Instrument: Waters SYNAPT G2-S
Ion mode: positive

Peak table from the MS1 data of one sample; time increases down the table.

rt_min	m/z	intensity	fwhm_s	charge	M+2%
6.89	100.075	1.3e3	10	-	-
6.89	196.096	1.1e3	8	1	-
6.89	189.032	1.1e3	10	-	-
6.89	283.128	1.1e3	7	-	-
6.89	341.169	9.8e2	8	-	-
6.89	289.139	7.1e2	10	-	-
6.89	170.081	6.9e2	10	-	-
6.89	311.119	5.6e2	7	-	-
6.91	157.097	1.7e3	15	-	-
6.91	448.059	1.1e3	5	-	-
6.91	335.074	1.0e3	6	-	-
6.91	410.104	9.4e2	5	-	-
6.91	432.084	9.3e2	4	-	-
6.91	307.079	6.4e2	7	-	-
6.92	407.183	2.8e3	8	1	14
6.92	247.128	1.8e3	12	-	-
6.92	362.216	1.6e3	8	-	-
6.92	175.119	1.2e3	9	-	-
6.92	342.190	1.2e3	6	-	-
6.92	113.071	1.1e3	6	-	-
6.92	158.092	1.1e3	8	-	-
6.92	115.086	9.5e2	12	-	-
6.92	332.205	8.6e2	12	-	-
6.92	276.155	7.5e2	8	-	-
6.92	199.119	6.6e2	6	-	-
6.94	120.081	9.9e2	5	-	-
6.94	278.102	6.1e2	8	-	-
6.94	291.104	5.8e2	9	-	-
6.94	243.133	5.3e2	23	-	-
6.96	149.026	2.9e3	8	-	-
6.96	166.053	2.1e3	9	-	-
6.96	291.145	9.1e2	21	-	-
6.99	345.092	2.7e3	6	1	-
6.99	152.034	2.4e3	6	-	-
6.99	182.080	1.2e3	30	-	-
6.99	367.073	8.8e2	10	-	-
6.99	383.047	6.3e2	10	-	-
7.02	171.065	2.2e3	6	-	-
7.02	547.103	2.1e3	5	1	-
7.02	347.096	2.0e3	5	-	-
7.02	296.159	2.0e3	8	1	-
7.02	281.111	1.2e3	6	-	-
7.02	531.130	1.2e3	6	-	-
7.02	191.102	1.2e3	7	-	-
7.02	132.011	1.0e3	7	-	-
7.02	333.114	7.2e2	9	-	-
7.02	132.102	7.2e2	19	-	-
7.02	235.107	7.1e2	6	-	-
7.02	226.154	6.8e2	6	-	-
7.02	140.107	6.1e2	8	-	-
7.02	185.128	5.5e2	7	-	-
7.02	311.075	5.3e2	5	-	-
7.04	384.070	1.8e3	11	-	-
7.04	174.076	6.7e2	8	-	-
7.06	338.171	8.7e2	6	-	-
7.06	271.059	7.9e2	5	-	-
7.06	238.070	6.3e2	11	-	-
7.06	261.144	5.3e2	8	-	-
7.07	475.125	1.5e3	5	-	-
7.07	279.133	1.5e3	7	1	-
7.07	227.091	1.0e3	5	-	-
7.07	393.099	7.0e2	4	-	-
7.07	243.064	6.9e2	5	-	-
7.07	351.102	6.6e2	25	-	-
7.07	423.104	5.2e2	22	-	-
7.07	409.073	5.2e2	8	-	-
7.09	126.055	2.2e3	22	-	-
7.09	302.086	1.1e3	10	1	-
7.09	610.317	9.8e2	23	1	-
7.09	147.076	8.8e2	7	-	-
7.09	628.184	6.8e2	3	-	-
7.11	738.377	6.4e2	13	1	-
7.11	438.193	5.3e2	7	-	-
7.12	187.107	2.1e3	8	-	-
7.12	302.181	1.3e3	8	1	-
7.12	254.068	9.2e2	7	-	-
7.12	289.139	8.8e2	5	-	-
7.12	236.059	5.3e2	6	-	-
7.14	379.119	2.4e3	16	-	-
7.14	342.137	9.9e2	6	-	-
7.14	156.076	9.7e2	20	-	-
7.14	331.160	7.8e2	15	1	-
7.14	536.164	6.1e2	8	-	-
7.16	332.206	1.5e3	6	-	-
7.16	270.064	1.4e3	7	-	-
7.16	110.071	1.4e3	14	-	-
7.16	128.070	1.2e3	15	-	-
7.16	345.177	8.6e2	7	-	-
7.16	426.197	6.9e2	21	-	-
7.16	357.165	6.9e2	5	-	-
7.16	310.111	5.3e2	8	-	-
7.18	109.076	2.1e3	16	-	-
7.18	362.216	1.9e3	6	-	-
7.18	330.190	1.9e3	10	1	-
7.18	126.102	1.5e3	10	-	-
7.18	128.107	1.1e3	20	-	-
7.18	348.069	8.7e2	8	-	-
7.18	256.081	7.7e2	26	-	-
7.18	162.055	6.5e2	9	-	-
7.18	153.065	6.5e2	7	-	-
7.18	179.033	5.2e2	9	-	-
7.19	326.170	2.7e3	6	1	-
7.19	332.094	1.2e3	9	-	-
7.19	133.061	7.3e2	21	-	-
7.21	296.159	2.7e3	7	1	-
7.21	393.167	1.6e3	6	-	-
7.21	210.075	1.2e3	6	-	-
7.21	357.211	8.3e2	20	-	-
7.21	175.082	7.3e2	7	-	-
7.21	146.054	6.8e2	6	-	-
7.21	197.080	5.7e2	7	-	-
7.23	247.128	1.7e3	8	-	-
7.23	201.123	1.5e3	8	-	-
7.23	626.313	1.4e3	9	1	-
7.23	253.153	1.1e3	6	-	-
7.23	192.032	5.6e2	12	-	-
7.24	761.218	1.2e3	14	-	-
7.24	132.011	8.1e2	8	-	-
7.24	723.190	7.3e2	8	-	-
7.24	147.044	5.2e2	24	-	-
7.26	377.144	9.8e2	6	-	-
7.26	175.144	8.9e2	10	-	-
7.26	596.299	6.4e2	7	-	-
7.26	172.071	5.7e2	12	-	-
7.26	199.144	5.7e2	16	-	-
7.26	346.124	5.6e2	17	-	-
7.29	317.160	2.1e3	18	1	-
7.29	289.115	1.9e3	6	-	-
7.29	227.091	1.1e3	6	-	-
7.29	260.120	9.6e2	7	-	-
7.29	267.415	8.1e2	7	-	-
7.29	164.106	7.7e2	9	-	-
7.29	134.096	7.0e2	7	-	-
7.29	239.138	6.3e2	9	-	-
7.29	487.163	6.1e2	15	-	-
7.29	221.017	6.0e2	7	-	-
7.31	342.138	2.8e3	15	1	-
7.31	184.073	2.5e3	8	-	-
7.31	280.091	2.3e3	8	-	-
7.31	296.065	1.8e3	7	-	-
7.31	305.089	1.5e3	6	1	-
7.31	289.090	1.3e3	15	-	-
7.31	162.076	8.9e2	17	-	-
7.31	438.195	7.2e2	19	-	-
7.31	167.070	6.2e2	12	-	-
7.31	282.145	6.2e2	7	-	-
7.31	267.468	6.2e2	6	-	-
7.31	438.160	5.7e2	6	-	-
7.32	524.236	1.3e3	7	1	-
7.32	267.609	8.1e2	10	-	-
7.32	267.566	6.9e2	9	-	-
7.32	267.662	6.8e2	10	-	-
7.32	267.584	6.7e2	11	-	-
7.32	138.021	5.7e2	25	-	-
7.32	180.086	5.6e2	19	-	-
7.34	233.149	1.9e3	7	1	-
7.34	324.128	1.5e3	17	-	-
7.34	611.181	8.6e2	124	-	-
7.34	109.028	8.3e2	16	-	-
7.34	267.696	6.2e2	7	-	-
7.34	236.059	5.7e2	6	-	-
7.36	319.193	1.4e3	7	-	-
7.36	738.375	6.7e2	9	1	-
7.36	356.168	6.2e2	8	-	-
7.38	147.112	1.1e3	5	-	-
7.38	153.102	8.5e2	4	-	-
7.38	442.096	7.6e2	7	-	-
7.38	345.176	6.9e2	6	-	-
7.38	811.428	6.3e2	5	-	-
7.38	836.236	5.9e2	24	-	-
7.38	131.089	5.4e2	21	-	-
7.39	292.101	1.5e3	8	1	-
7.39	171.112	1.3e3	6	-	-
7.39	810.424	7.6e2	7	-	-
7.39	379.120	7.4e2	6	-	-
7.39	185.055	6.2e2	9	-	-
7.39	265.085	5.3e2	13	-	-
7.41	296.160	1.7e3	7	-	-
7.41	408.148	8.9e2	6	-	-
7.41	248.112	8.3e2	8	-	-
7.41	167.033	7.7e2	8	-	-
7.41	197.044	5.8e2	8	-	-
7.41	163.075	5.6e2	8	-	-
7.41	276.192	5.5e2	7	-	-
7.41	459.196	5.3e2	4	-	-
7.43	276.120	1.4e3	6	-	-
7.43	196.060	8.3e2	6	-	-
7.43	197.080	7.4e2	6	-	-
7.43	166.122	6.8e2	5	-	-
7.43	314.122	6.7e2	7	-	-
7.43	456.205	6.7e2	23	-	-
7.43	762.221	6.6e2	14	-	-
7.43	179.069	5.5e2	10	-	-
7.44	393.167	2.4e3	5	1	-
7.44	626.312	1.5e3	7	1	-
7.44	279.096	9.5e2	7	-	-
7.44	267.682	8.4e2	14	-	-
7.44	357.164	8.2e2	4	-	-
7.44	190.016	6.9e2	5	-	-
7.44	267.572	6.8e2	21	-	-
7.44	208.027	6.7e2	8	-	-
7.46	377.145	1.2e3	4	-	-
7.46	267.103	1.2e3	11	2	-
7.46	267.703	1.0e3	14	-	-
7.46	267.522	7.9e2	5	-	-
7.46	267.494	6.6e2	9	-	-
7.46	221.128	6.2e2	19	-	-
7.46	612.183	5.8e2	8	-	-
7.48	267.667	1.4e3	10	-	-
7.48	179.117	1.4e3	10	-	-
7.48	267.709	1.2e3	7	-	-
7.48	267.546	9.3e2	6	-	-
7.48	239.139	9.2e2	3	-	-
7.48	286.146	7.5e2	4	-	-
7.50	154.086	2.1e3	22	-	-
7.50	289.115	1.3e3	6	-	-
7.50	180.102	1.2e3	22	-	-
7.50	267.674	1.1e3	8	-	-
7.50	267.470	9.4e2	9	-	-
7.50	164.107	9.2e2	10	-	-
7.50	267.405	7.9e2	13	-	-
7.50	267.594	7.9e2	18	-	-
7.50	267.554	7.1e2	4	-	-
7.50	110.096	6.5e2	8	-	-
7.50	451.121	5.5e2	6	-	-
7.51	305.088	1.2e3	8	1	-
7.51	267.617	9.6e2	11	-	-
7.51	723.195	8.4e2	10	1	-
7.51	596.301	7.4e2	15	-	-
7.53	644.235	1.2e3	7	-	-
7.53	177.102	7.4e2	14	-	-
7.53	354.134	7.0e2	8	-	-
7.53	267.445	6.8e2	7	-	-
7.56	812.438	2.4e3	7	1	-
7.56	685.235	2.3e3	7	1	-
7.56	336.106	1.2e3	14	-	-
7.56	368.151	1.2e3	11	-	-
7.56	160.075	1.1e3	8	-	-
7.56	442.094	1.1e3	5	-	-
7.56	702.262	9.8e2	7	-	-
7.56	667.225	9.0e2	7	-	-
7.56	260.123	8.9e2	18	-	-
7.56	303.164	7.9e2	8	-	-
7.56	186.075	6.2e2	7	-	-
7.58	327.153	1.9e3	7	-	-
7.58	386.163	1.0e3	7	-	-
7.58	362.215	8.9e2	8	-	-
7.58	368.156	8.0e2	8	-	-
7.58	244.127	5.7e2	7	-	-
7.58	240.134	5.2e2	22	-	-
7.59	296.159	2.1e3	8	-	-
7.59	723.192	1.1e3	23	1	-
7.61	834.236	2.0e3	22	-	-
7.61	276.117	1.4e3	9	-	-
7.61	304.149	1.4e3	10	-	-
7.61	185.055	1.2e3	7	-	-
7.61	174.075	1.0e3	7	-	-
7.61	256.116	9.6e2	17	-	-
7.61	212.091	9.0e2	22	-	-
7.61	168.029	6.5e2	5	-	-
7.61	612.185	6.3e2	5	-	-
7.61	358.183	6.0e2	7	-	-
7.61	370.149	5.7e2	10	-	-
7.63	229.130	2.8e3	8	-	-
7.63	213.123	1.5e3	11	-	-
7.63	283.128	1.4e3	9	-	-
7.63	208.026	1.4e3	5	-	-
7.63	190.016	1.3e3	4	-	-
7.63	256.118	1.2e3	12	-	-
7.63	138.973	9.6e2	8	-	-
7.63	370.146	8.1e2	8	-	-
7.63	259.138	8.0e2	6	-	-
7.63	379.149	7.3e2	13	-	-
7.63	258.097	7.2e2	5	-	-
7.63	340.158	6.0e2	13	-	-
7.63	206.102	5.3e2	11	-	-
7.63	223.107	5.2e2	14	-	-
7.64	301.139	1.6e3	4	-	-
7.64	810.425	1.5e3	6	1	-
7.64	264.120	1.4e3	8	-	-
7.64	268.116	1.2e3	5	-	-
7.64	274.110	1.1e3	6	-	-
7.64	234.097	1.1e3	22	-	-
7.64	383.203	9.4e2	7	-	-
7.64	232.117	7.9e2	9	-	-
7.64	257.083	7.9e2	5	-	-
7.64	269.112	6.5e2	7	-	-
7.64	216.099	6.2e2	6	-	-
7.64	132.076	5.9e2	18	-	-
7.64	203.102	5.7e2	13	-	-
7.64	326.132	5.6e2	11	-	-
7.66	190.106	2.6e3	8	-	-
7.66	124.086	1.5e3	19	-	-
7.66	211.057	1.5e3	5	-	-
7.66	261.108	1.1e3	9	-	-
7.66	687.198	1.0e3	35	-	-
7.66	456.151	1.0e3	8	-	-
7.66	318.127	8.3e2	7	-	-
7.66	362.146	7.3e2	7	-	-
7.66	324.154	6.5e2	11	-	-
7.66	246.097	5.3e2	19	-	-
7.68	215.138	1.4e3	7	-	-
7.68	204.086	9.1e2	18	-	-
7.68	216.086	8.6e2	19	-	-
7.68	279.092	7.6e2	14	-	-
7.68	341.134	7.0e2	9	-	-
7.68	118.086	7.0e2	9	-	-
7.68	257.112	6.5e2	14	-	-
7.68	412.181	6.3e2	5	-	-
7.68	357.181	6.1e2	8	-	-
7.68	474.163	6.1e2	11	-	-
7.68	238.108	5.9e2	17	-	-
7.68	239.102	5.7e2	16	-	-
7.68	241.116	5.2e2	10	-	-
7.70	340.062	2.4e3	5	1	-
7.70	295.128	1.8e3	7	1	-
7.70	162.021	1.6e3	7	-	-
7.70	313.051	1.0e3	8	-	-
7.70	336.164	7.9e2	12	-	-
7.70	384.186	7.3e2	24	-	-
7.70	177.123	7.1e2	21	-	-
7.70	242.101	5.6e2	9	-	-
7.70	285.143	5.6e2	27	-	-
7.71	299.149	2.3e3	40	-	-
7.71	247.128	1.3e3	7	-	-
7.71	585.285	1.1e3	21	-	-
7.71	380.153	1.1e3	10	-	-
7.71	224.091	9.6e2	10	-	-
7.71	246.109	8.6e2	21	-	-
7.71	253.117	7.9e2	10	-	-
7.71	297.104	6.2e2	10	-	-
7.71	331.075	5.7e2	4	-	-
7.71	231.123	5.7e2	16	-	-
7.71	187.108	5.5e2	8	-	-
7.71	208.169	5.4e2	36	-	-
7.71	340.151	5.4e2	9	-	-
7.71	301.102	5.2e2	5	-	-
7.71	381.149	5.2e2	21	-	-
7.73	101.059	2.1e3	5	-	-
7.73	168.065	1.8e3	7	-	-
7.73	316.050	1.5e3	7	-	-
7.73	297.107	1.4e3	13	-	-
7.73	370.071	9.1e2	4	-	-
7.73	322.148	8.8e2	11	-	-
7.73	310.167	5.6e2	5	-	-
7.73	314.168	5.6e2	9	-	-
7.73	320.132	5.2e2	21	-	-
7.75	360.200	1.7e3	13	1	-
7.75	204.122	1.2e3	7	-	-
7.75	174.039	1.0e3	6	-	-
7.75	312.151	7.9e2	14	-	-
7.75	182.190	6.0e2	8	-	-
7.75	286.051	5.8e2	8	-	-
7.75	275.104	5.7e2	21	-	-
7.75	184.060	5.3e2	43	-	-
7.76	262.102	2.6e3	15	1	17
7.76	362.216	1.8e3	4	-	-
7.76	227.090	1.1e3	4	1	-
7.76	269.148	9.9e2	10	-	-
7.76	659.110	7.6e2	5	-	-
7.76	253.153	7.6e2	39	-	-
7.76	762.220	7.2e2	19	-	-
7.76	244.128	6.5e2	10	-	-
7.78	252.020	9.4e2	6	-	-
7.78	317.168	8.7e2	9	-	-
7.78	224.102	6.5e2	10	-	-
7.80	302.158	2.9e3	8	-	-
7.80	271.128	1.9e3	7	-	-
7.80	327.094	1.5e3	6	-	-
7.80	184.096	1.3e3	7	-	-
7.80	339.093	6.1e2	5	-	-
7.80	261.105	6.1e2	9	-	-
7.80	317.059	6.0e2	10	-	-
7.80	611.187	5.8e2	6	-	-
7.80	246.105	5.7e2	12	-	-
7.80	272.112	5.6e2	19	-	-
7.83	268.078	1.1e3	6	-	-
7.83	306.153	9.4e2	21	-	-
7.83	216.099	8.2e2	5	-	-
7.83	246.154	8.0e2	7	-	-
7.83	321.080	6.8e2	6	-	-
7.83	227.101	6.8e2	11	-	-
7.83	180.065	5.8e2	16	-	-
7.83	158.081	5.2e2	9	-	-
7.84	211.057	1.2e3	6	-	-
7.84	424.181	8.7e2	10	-	-
7.84	362.148	8.2e2	7	-	-
7.84	381.115	7.1e2	7	-	-
7.86	291.154	2.5e3	4	-	-
7.86	144.065	1.8e3	7	-	-
7.86	258.143	8.5e2	6	-	-
7.86	425.237	8.0e2	7	-	-
7.86	835.226	7.2e2	23	-	-
7.86	243.132	6.4e2	16	-	-
7.88	340.062	2.2e3	5	-	-
7.88	404.057	1.9e3	6	-	-
7.88	356.180	1.7e3	10	-	-
7.88	420.030	1.5e3	6	-	-
7.88	160.039	1.2e3	6	-	-
7.88	188.033	8.2e2	6	-	-
